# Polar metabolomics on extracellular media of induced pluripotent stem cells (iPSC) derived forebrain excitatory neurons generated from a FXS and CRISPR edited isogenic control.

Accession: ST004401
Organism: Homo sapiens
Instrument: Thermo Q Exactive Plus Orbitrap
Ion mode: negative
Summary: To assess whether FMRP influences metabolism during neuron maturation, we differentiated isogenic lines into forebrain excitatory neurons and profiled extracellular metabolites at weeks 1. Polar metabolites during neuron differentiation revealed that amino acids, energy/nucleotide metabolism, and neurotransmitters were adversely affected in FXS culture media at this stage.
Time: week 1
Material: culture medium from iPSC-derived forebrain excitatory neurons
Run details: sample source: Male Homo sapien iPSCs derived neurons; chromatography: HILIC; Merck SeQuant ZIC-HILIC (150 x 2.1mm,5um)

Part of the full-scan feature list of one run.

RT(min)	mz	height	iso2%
2.40	797.183	3.9e5	-
2.43	106.040	1.3e7	-
2.43	285.126	9.5e5	-
2.45	129.055	2.2e7	-
2.45	162.893	1.2e6	-
2.45	160.896	1.2e6	-
2.45	115.075	9.6e5	-
2.48	242.566	3.3e5	-
2.48	213.963	3.2e5	-
2.48	486.140	8.4e5	3
2.52	107.035	6.5e6	-
2.52	132.056	3.6e6	-
2.52	109.039	2.7e6	-
2.52	121.051	1.4e6	-
2.52	118.040	1.4e6	-
2.52	92.024	1.1e6	-
2.52	82.028	1.1e6	-
2.52	122.035	9.3e5	-
2.52	136.051	8.7e5	-
2.52	124.050	7.1e5	-
2.52	108.019	5.6e5	-
2.52	95.024	4.3e5	-
2.52	173.046	4.2e5	-
2.52	125.035	4.0e5	-
2.52	138.066	3.8e5	-
2.52	161.046	3.4e5	-
2.55	116.906	1.2e7	101
2.55	120.900	4.0e6	11
2.55	162.893	3.4e6	35
2.55	216.089	3.7e5	-
2.55	183.067	3.7e5	-
2.55	158.046	3.2e5	-
2.55	222.897	2.9e5	-
2.57	224.894	3.0e5	-
2.60	420.069	3.6e5	-
2.62	135.044	1.4e6	-
2.64	398.087	2.6e7	3
2.64	797.183	1.4e6	8
2.64	120.056	9.1e5	-
2.65	498.013	3.9e5	-
